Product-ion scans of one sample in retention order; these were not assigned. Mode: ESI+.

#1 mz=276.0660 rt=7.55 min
  Peak m/z   Int. (%)
  258.1656       26.8
  257.1479      100.0
  239.1512       63.0
  229.0819       22.3
  211.1639       25.8
  197.1054       26.6
  173.1268       39.8
  171.1107       23.4
  161.1290       26.9
  159.1205       57.5
  157.0962       39.4
  147.1369       36.1
  145.0997       50.6
  119.0719       22.5

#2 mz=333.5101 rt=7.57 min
  Peak m/z   Int. (%)
  316.1382       16.2
  315.1432      100.0
  314.2200       11.4
  273.1520        6.3
  207.1028        6.6

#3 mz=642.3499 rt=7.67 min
  Peak m/z   Int. (%)
  625.1691       10.9
  624.0992        6.0
  589.4298        7.2
  585.1499       11.7
  584.9099        8.5
  584.1893       24.4
  571.2029       12.5
  365.0368        5.1
  350.1781       25.1
  349.0815      100.0
  348.0821       94.3
  347.1238       14.4
  346.0884        6.5
  330.0748       16.2

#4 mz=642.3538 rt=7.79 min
  Peak m/z   Int. (%)
  625.1214       95.5
  624.1758       64.8
  623.1830      100.0
  622.2668       32.8
  611.1934       46.6
  609.1926       48.1
  607.2166       34.8
  567.1342       31.9
  553.1204       26.0
  462.1865       29.4
  459.1176       29.0
  443.1913       24.7
  429.0453       27.7
  415.0538       28.6

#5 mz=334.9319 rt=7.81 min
  Peak m/z   Int. (%)
  318.2252       20.0
  317.1837      100.0
  316.0669       18.0
  315.1486       65.2
  306.9872        9.3
  305.1000       16.2
  291.1118       22.9
  287.9932       11.9
  275.0654       13.9
  272.8735       12.9
  250.0529        9.4
  245.0652       10.3
  177.0989       10.9
  109.9280       11.9

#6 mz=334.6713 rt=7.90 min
  Peak m/z   Int. (%)
  317.1722       13.5
  315.1413        4.6
  181.0820       74.2
  163.0700      100.0
  155.1401        5.9
  139.0820       29.3
  137.0713       33.5
  135.1373        6.9
  125.0526       58.8
  121.1563        4.5
  107.1341        4.9

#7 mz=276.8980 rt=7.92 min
  Peak m/z   Int. (%)
  259.1476       93.0
  257.1722      100.0
  239.0983       31.5
  235.1645       86.5
  229.2258       34.4
  177.0288       33.8
  163.1045       56.3
  161.1482       32.0
  159.0988       47.1
  149.1370       83.9
  147.0766       40.4
  135.1537       79.8
  121.0898       47.2
  107.0720       36.2

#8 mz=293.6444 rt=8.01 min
  Peak m/z   Int. (%)
  277.1586        4.5
  276.1449       11.1
  275.1516      100.0
  257.1888       20.9
  247.1411        6.4
  239.1382        5.6
  237.0661        4.5
  178.1469       10.4
  177.1067       74.6
  169.0712        4.3
  161.0974        5.4
  159.1132       29.7
  151.0984       26.9
  149.1156       25.0

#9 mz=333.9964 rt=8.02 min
  Peak m/z   Int. (%)
  317.2157       31.1
  316.1180       16.8
  315.1590      100.0
  314.2679       23.5
  297.2374        9.0
  289.0787        7.2
  288.0546        8.2
  277.1112       11.6
  275.0604        8.3
  262.9681        7.7
  258.1222       11.7
  217.0641        8.4
  163.0767       27.1
  121.0846        7.9

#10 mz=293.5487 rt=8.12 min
  Peak m/z   Int. (%)
  277.1461       13.4
  276.1837       10.5
  275.1850      100.0
  257.1651       15.1
  239.1574        4.5
  229.1860       10.5
  177.1281       18.9
  173.1331        7.6
  163.1292       12.9
  159.1198        8.2
  157.0589        4.5
  151.1187       10.0
  149.1475        5.2
  133.0833        6.0

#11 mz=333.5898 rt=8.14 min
  Peak m/z   Int. (%)
  317.3160       22.3
  317.1400       44.8
  315.1618      100.0
  314.1392       25.4
  312.0549       21.5
  300.0791       17.4
  299.1339       23.8
  297.0454       20.6
  287.1815       21.4
  277.0496       19.7
  260.9592       20.2
  229.1158       17.5
  217.1159       19.3
  212.2095       17.0

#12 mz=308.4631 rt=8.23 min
  Peak m/z   Int. (%)
  291.2248       25.9
  290.2130      100.0
  272.1597       10.8
  260.1259        6.4
  246.2252        4.2
  147.1317        8.7
  136.1033        4.4
  131.0813        5.8
  119.1240        6.2
  117.0268        5.0
  105.0896        6.7

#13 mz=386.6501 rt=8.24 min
  Peak m/z   Int. (%)
  369.3082       38.9
  368.3276      100.0
  351.2925       14.8
  350.3824       26.9
  323.1605        5.0

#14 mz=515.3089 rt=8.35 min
  Peak m/z   Int. (%)
  497.2658        8.1
  337.2374       12.0
  336.1765       16.7
  335.2089       72.3
  334.2313       18.4
  333.2120      100.0
  319.2232        5.4
  318.1880        6.5
  317.1844       31.9
  316.1290        4.5
  315.1731        5.7

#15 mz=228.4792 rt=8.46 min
  Peak m/z   Int. (%)
  209.1915      100.0
  191.1326       29.9
  183.1468       14.6
  171.1737       15.7
  165.1158       23.4
  121.0528       18.2

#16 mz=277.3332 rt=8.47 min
  Peak m/z   Int. (%)
  259.1747       47.9
  241.1663       49.7
  235.1604       25.4
  181.1114       36.0
  177.0957       25.1
  175.1574       26.6
  163.1246       52.1
  161.1345       25.6
  159.0952       32.9
  149.1447      100.0
  147.1081       28.1
  135.1236       76.0
  121.1268       47.5
  107.1295       28.1

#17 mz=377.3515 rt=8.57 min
  Peak m/z   Int. (%)
  360.2121       11.9
  359.1134      100.0
  358.1974        8.3
  357.4263        4.2
  342.1588        6.4
  341.1093       35.3
  339.2260        6.4
  327.1940        7.2
  321.2694        6.8
  317.2195       28.9
  313.0487        8.6
  299.1497       18.2
  263.0634        4.9

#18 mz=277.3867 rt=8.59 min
  Peak m/z   Int. (%)
  259.1318       89.5
  257.0887       36.1
  241.1729       32.7
  231.2120       33.9
  217.1223       61.9
  177.0464       33.7
  175.0784       41.7
  173.0871       42.0
  163.0678       46.2
  159.1182       32.9
  149.1420       63.0
  147.1600       31.9
  135.1235      100.0
  121.0936       48.7

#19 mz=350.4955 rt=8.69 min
  Peak m/z   Int. (%)
  333.2663       15.2
  332.2620       49.3
  291.2416       17.0
  290.2305      100.0
  273.2552        5.7
  272.2559       28.1
  189.1320        5.6
  173.0966        4.5
  131.1042        5.2
  119.0898        6.6

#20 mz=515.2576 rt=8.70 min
  Peak m/z   Int. (%)
  498.3107        5.5
  497.2438       11.0
  496.2592        7.3
  487.3334        6.5
  337.1912       12.0
  336.1765       14.4
  335.2249       71.9
  334.1985       16.3
  333.1603      100.0
  317.1899        8.6

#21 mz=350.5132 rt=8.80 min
  Peak m/z   Int. (%)
  333.1948       13.8
  332.2766       65.6
  331.1874       31.3
  291.2595       11.6
  290.2243      100.0
  272.2626       35.5
  223.0029        4.5
  189.0674        4.3
  159.1057        4.5
  147.1189        5.4
  145.1322        6.9
  135.1642        5.9
  133.0704        5.9
  119.1359        6.5

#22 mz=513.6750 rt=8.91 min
  Peak m/z   Int. (%)
  335.1989       23.6
  334.1593       18.2
  333.1793      100.0

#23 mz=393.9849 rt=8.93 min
  Peak m/z   Int. (%)
  377.2908       20.7
  376.1933       30.3
  375.1858       68.4
  374.2724       70.1
  364.1966       21.5
  363.1691      100.0
  352.1157       10.1
  348.7405        9.7
  339.2336       21.4
  333.2537       24.1
  323.2289        8.7
  321.1375       13.8
  291.1395       10.1
  235.0954       10.8

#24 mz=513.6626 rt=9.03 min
  Peak m/z   Int. (%)
  497.2518        6.8
  495.2346        5.1
  335.1677       73.5
  334.1896       22.0
  333.1771      100.0
  317.1274        4.1

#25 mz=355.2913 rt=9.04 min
  Peak m/z   Int. (%)
  336.2692       37.1
  335.2465      100.0
  317.2147       11.3
  309.2416        9.0
  308.2366       13.0
  307.2383       10.3
  293.2925       27.7
  291.2130        5.8
  289.2917       11.8
  275.1612        6.1
  261.1351        6.6
  257.2592       13.1
  237.1062        9.1
  149.0729        6.4

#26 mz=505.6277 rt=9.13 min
  Peak m/z   Int. (%)
  488.4419       18.6
  487.4110       75.5
  470.3406       35.4
  469.3925       70.9
  421.2237       18.6
  407.4116       15.4
  393.3232       20.1
  389.3477       35.9
  385.4261       16.6
  377.3571       48.4
  375.3533      100.0
  361.2772       27.2
  357.3427       14.6
  235.1597       21.8

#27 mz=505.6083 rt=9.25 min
  Peak m/z   Int. (%)
  489.2104       17.7
  488.2760       52.5
  487.2655      100.0
  486.2227       59.0
  475.1910       15.8
  470.3859       15.1
  469.2943       16.9
  463.2742       15.0
  421.1342       47.4
  419.1065       17.0
  325.1483       16.2
  324.1922       20.0
  318.2439       14.7
  291.1473       14.9

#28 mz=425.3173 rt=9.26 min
  Peak m/z   Int. (%)
  408.2392       13.2
  407.2415       67.2
  406.2206       16.5
  390.2214       31.8
  389.2078      100.0
  321.1581       16.5
  319.1522       30.7
  307.1500       17.0
  295.1627       18.0
  268.1235       14.7
  267.1412       47.6
  265.1541       18.7
  249.1062       14.6
  171.0669       25.9

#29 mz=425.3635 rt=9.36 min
  Peak m/z   Int. (%)
  408.2402       23.0
  407.2390      100.0
  406.2840       27.1
  405.2594       20.3
  393.2129       15.8
  389.2773       32.1
  337.1825       15.9
  319.1945       16.8
  309.1891       20.0
  295.1891       16.8
  285.1362       22.2
  268.1714       15.5
  267.1235       32.5
  227.0923       15.1

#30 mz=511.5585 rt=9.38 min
  Peak m/z   Int. (%)
  493.2036       14.4
  468.2332       16.3
  467.2382       46.6
  408.2729       22.8
  407.2776       83.0
  390.2480       16.6
  389.2264       55.7
  333.1887      100.0
  319.2047       37.0
  268.1617       12.7
  267.1570       40.4
  266.1802       12.6
  265.1642       37.0
  225.1188       14.3

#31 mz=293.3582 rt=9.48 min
  Peak m/z   Int. (%)
  275.1558      100.0
  257.1793       18.1
  229.1655       42.6
  209.0772       49.7
  191.0945       17.2
  179.0583       12.0
  177.1530       12.6
  175.1454       13.3
  173.1497       14.9
  164.1369       11.9
  163.1652       51.6
  159.1358       12.5
  149.0966       25.4
  145.1033       20.8

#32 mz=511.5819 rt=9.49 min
  Peak m/z   Int. (%)
  495.1813       27.0
  494.2569       14.9
  493.1407       22.1
  492.1555       15.3
  475.2595        9.5
  467.2780       32.3
  407.2646       49.3
  389.2361       11.0
  333.1783      100.0
  331.2081       10.8
  317.1771       12.2
  295.1814       10.5
  267.0882       14.6
  265.0959        9.3

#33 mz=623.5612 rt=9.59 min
  Peak m/z   Int. (%)
  570.1843       21.5
  569.1982       79.9
  552.1627       15.1
  551.1857       69.5
  496.2164        8.3
  495.2050       51.9
  478.2484        7.4
  477.2249       48.6
  441.1835       21.7
  424.1450       13.8
  423.1784      100.0
  369.1400       39.3
  351.0835        5.7
  295.0756        5.6

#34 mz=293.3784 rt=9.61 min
  Peak m/z   Int. (%)
  277.1259       14.7
  275.1768      100.0
  274.1710       20.0
  273.2341       10.8
  257.0862       17.5
  231.1164       29.6
  223.2364       14.0
  177.1326       20.4
  175.1405       16.2
  163.1127       13.9
  161.1101       14.4
  149.0711       20.0
  121.0668       16.6
  107.1162       14.8

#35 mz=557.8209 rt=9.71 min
  Peak m/z   Int. (%)
  540.4418       19.9
  539.4452      100.0
  522.4243       56.4
  521.4047       89.5
  503.3964       17.9
  451.3377       14.2
  437.4001       26.3
  411.2097       16.0
  409.3393       16.6
  402.4076       24.7
  401.2835       18.0
  373.2968       14.4
  293.2389       17.3
  197.0683       14.9

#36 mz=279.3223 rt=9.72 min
  Peak m/z   Int. (%)
  261.1312       61.1
  243.1492      100.0
  209.0830       28.1
  195.0737       30.1
  177.1337       26.4
  173.1085       36.0
  165.1004       26.8
  163.1712       22.8
  159.1093       23.9
  151.0707       21.1
  149.0715       27.8
  133.0937       21.4
  123.1402       22.4
  121.1158       22.9

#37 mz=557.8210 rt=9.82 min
  Peak m/z   Int. (%)
  541.2889       17.4
  540.3435       47.3
  539.4279      100.0
  538.2802       17.7
  522.3954       34.6
  521.4094       96.8
  503.3227       13.9
  499.3098       26.8
  497.1833       17.6
  401.3588       14.6
  379.2943       20.6
  377.2355       13.5
  376.2562       13.0
  375.2329       11.8

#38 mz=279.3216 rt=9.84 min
  Peak m/z   Int. (%)
  261.1577       67.6
  243.1743      100.0
  223.1397       38.1
  209.1517       36.0
  195.1380       38.6
  191.1449       30.7
  187.1268       42.6
  177.1478       43.0
  173.1767       54.9
  165.1437       27.1
  163.1278       39.1
  159.1277       31.9
  151.1202       31.3
  137.1521       47.3

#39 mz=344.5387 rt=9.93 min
  Peak m/z   Int. (%)
  301.3320       10.6
  300.2795       74.5
  282.3447        4.8
  121.1586        5.2
  120.1114      100.0

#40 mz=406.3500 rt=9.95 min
  Peak m/z   Int. (%)
  389.2359       16.6
  388.1809       17.1
  387.1693       65.8
  386.3431       11.6
  377.1670        7.7
  375.1999       20.6
  369.3212        6.3
  369.1058        5.2
  361.2069        5.8
  319.1824       18.7
  291.1882        4.5
  263.0543        5.9
  227.2579       14.3
  226.2697      100.0

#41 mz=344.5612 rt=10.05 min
  Peak m/z   Int. (%)
  328.2156       10.1
  326.2237       28.5
  325.2262      100.0
  319.9338        7.8
  311.0852        8.1
  308.2421        8.5
  307.2433       14.7
  300.3239       75.8
  255.1426       10.1
  244.9913        9.0
  217.1776        7.7
  163.0117        8.3
  120.0949       71.8
  102.1171       35.8

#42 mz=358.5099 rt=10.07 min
  Peak m/z   Int. (%)
  341.3073        7.1
  340.3154       36.3
  339.1843        6.8
  322.2741        6.0
  321.3203        4.1
  301.2252       13.5
  300.2789      100.0
  282.3083       46.8
  265.1443        5.8
  102.0965       76.5

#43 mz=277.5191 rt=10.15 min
  Peak m/z   Int. (%)
  259.1756       24.7
  241.1183       19.4
  235.1810       21.0
  179.1018      100.0
  177.1435       10.7
  163.0868       13.4
  161.0963        9.3
  159.1332        8.4
  149.1591       28.9
  147.0761       12.8
  137.1393       10.0
  135.1410       38.8
  121.1068       12.0
  107.1238        7.9

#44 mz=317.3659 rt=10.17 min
  Peak m/z   Int. (%)
  300.2845       30.2
  299.1062       56.2
  298.2523       42.1
  297.2592       77.3
  294.8251       25.0
  272.9905       35.4
  271.2519       32.3
  269.9973      100.0
  269.3214       38.1
  268.3064       49.9
  258.9258       26.3
  214.0843       30.2
  201.0629       27.5
  165.1377       42.3

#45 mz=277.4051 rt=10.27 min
  Peak m/z   Int. (%)
  259.1526       83.8
  241.2070      100.0
  231.1257       43.9
  217.1938       44.6
  207.1720       29.1
  189.0619       34.6
  179.0670       56.1
  175.1455       57.4
  163.0910       52.0
  161.1252       56.0
  149.1155       59.3
  147.1634       39.5
  135.1351       64.0
  121.1325       35.2

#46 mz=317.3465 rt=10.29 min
  Peak m/z   Int. (%)
  299.9266       42.2
  299.2566       76.8
  298.0303       30.6
  297.2911      100.0
  287.2601       41.0
  273.8745       30.1
  271.1595       89.9
  270.0540       70.9
  259.0858       31.1
  257.1985       32.1
  254.2787       31.9
  251.9438       31.5
  216.9302       77.9
  203.0003       26.5

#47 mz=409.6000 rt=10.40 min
  Peak m/z   Int. (%)
  392.2263       12.9
  391.2964       40.2
  390.2697       16.8
  378.3916        7.1
  378.1956       19.6
  377.2536      100.0
  364.2589        9.3
  349.2635       11.9
  289.0900        7.3
  284.2226        7.4
  283.1509       66.9
  269.1772        9.5
  190.0873       35.0
  162.0718       22.3

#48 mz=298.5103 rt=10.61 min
  Peak m/z   Int. (%)
  281.1970       17.4
  280.1664       26.5
  279.1894      100.0
  268.3340        7.6
  261.2365        4.5
  252.0839        8.4
  244.2408       11.8
  223.1468        6.8
  197.1468        8.8

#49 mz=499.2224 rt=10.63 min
  Peak m/z   Int. (%)
  481.2861        8.0
  480.2824       10.2
  479.2923        8.4
  320.2044       18.8
  319.1870      100.0
  318.2626       15.4
  317.2872        5.2
  302.1969        5.1
  301.1824       23.2
  300.2928        4.1

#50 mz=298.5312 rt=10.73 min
  Peak m/z   Int. (%)
  280.2241       21.6
  279.2025      100.0
  261.1381       17.0
  243.1771        9.5

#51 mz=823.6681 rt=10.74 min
  Peak m/z   Int. (%)
  806.4215       62.8
  805.3201       81.5
  804.3875       58.3
  804.1545       75.0
  803.3871       77.6
  778.4966       50.0
  777.1688       40.3
  769.3231       68.6
  751.2570       55.9
  626.2727      100.0
  623.2605       89.9
  569.1710       45.8
  529.1470       81.5
  423.2463       57.5

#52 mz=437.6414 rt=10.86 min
  Peak m/z   Int. (%)
  420.3276       37.9
  419.3546      100.0
  381.2435       15.8
  323.2942       12.1
  299.2310        6.9
  283.1825       10.2
  281.2464        9.9
  271.0932        7.4
  253.1756        6.7
  243.1480        6.8
  229.1541        8.5
  227.1433        8.3
  215.1871       24.1
  191.1439        9.2

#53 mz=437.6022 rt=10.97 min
  Peak m/z   Int. (%)
  421.3576        5.7
  420.3310       14.2
  419.3026       63.0
  418.2324       10.1
  409.1951        5.6
  297.2630        5.9
  283.2663        9.7
  282.2795       20.8
  281.2949      100.0
  257.2084        5.7
  251.0789        6.0
  243.1250        8.5
  215.0704       11.7
  213.1044        5.9

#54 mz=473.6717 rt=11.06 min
  Peak m/z   Int. (%)
  457.2324       68.8
  456.2346       36.3
  455.2447      100.0
  454.2571        7.9
  439.2490       10.4
  437.1734        8.9
  429.2843        4.0
  421.2684        5.0
  411.1772        6.5
  409.0944        5.2
  295.2599        5.8
  294.2097        5.0
  293.1819       27.2
  277.0387        5.6

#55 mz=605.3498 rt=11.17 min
  Peak m/z   Int. (%)
  588.3728       54.5
  587.5472       27.8
  587.2545      100.0
  586.4006       60.4
  585.3361       33.5
  561.3157       23.2
  559.4146       20.7
  546.3604       22.0
  545.3222       23.3
  443.3571       25.1
  425.2572       41.9
  350.0856       23.7
  217.1107       31.6
  173.1200       21.4

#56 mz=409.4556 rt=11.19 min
  Peak m/z   Int. (%)
  393.2833       12.1
  392.2120       22.3
  391.2767       41.2
  390.3148       26.6
  316.3027       12.3
  289.1429       12.6
  285.0849       10.2
  283.1740      100.0
  279.2341        8.3
  267.1924        9.9
  251.0357        9.7
  229.0682        8.8
  190.0889       58.3
  162.0630       37.9

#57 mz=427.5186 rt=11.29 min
  Peak m/z   Int. (%)
  411.2948       28.4
  410.3156       33.9
  409.2927      100.0
  408.2355       55.0
  391.2567       30.6
  383.1504       12.3
  366.2060       26.1
  339.1619       13.0
  304.1694       15.8
  303.1418       16.3
  285.1788       48.5
  267.1467       26.3
  245.1422       12.2
  225.1324       11.8

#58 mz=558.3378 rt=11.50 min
  Peak m/z   Int. (%)
  541.3741       12.2
  540.4133       24.9
  539.3378       28.9
  538.4689       61.0
  538.0496        4.8
  513.2136        5.5
  512.2621        5.6
  380.3317        9.7
  378.2353        4.9
  377.2244       19.6
  375.1102        7.3
  307.0715       15.4
  306.0881      100.0
  304.0659        5.7

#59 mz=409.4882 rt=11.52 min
  Peak m/z   Int. (%)
  391.2728       26.1
  321.1791       36.5
  310.1538       12.0
  309.1835       47.3
  307.1971       13.8
  295.2000       14.1
  291.2106       10.6
  268.1888       14.6
  267.1406      100.0
  265.1315       11.6
  263.1532        9.9
  251.1700       13.7
  213.1228       39.8
  195.1461       11.1

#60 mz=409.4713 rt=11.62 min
  Peak m/z   Int. (%)
  391.2429       32.3
  378.1708       56.6
  336.1631       14.0
  335.1164       71.0
  334.0955      100.0
  321.2123       24.0
  309.1837       35.4
  283.1957       27.7
  268.1296       19.2
  267.1442       59.2
  265.1596       11.4
  213.0454       18.2
  195.1388       14.1
  190.0688       13.2

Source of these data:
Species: Fungi
MS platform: amaZon X
Preparation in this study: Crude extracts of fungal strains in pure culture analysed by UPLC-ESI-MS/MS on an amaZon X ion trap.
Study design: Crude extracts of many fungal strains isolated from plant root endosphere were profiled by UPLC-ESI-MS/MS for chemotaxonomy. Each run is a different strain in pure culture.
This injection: material: crude extract of pure fungal culture; method: UPLC-ESI-MS/MS, amaZon X; setting: root endosphere isolate
Data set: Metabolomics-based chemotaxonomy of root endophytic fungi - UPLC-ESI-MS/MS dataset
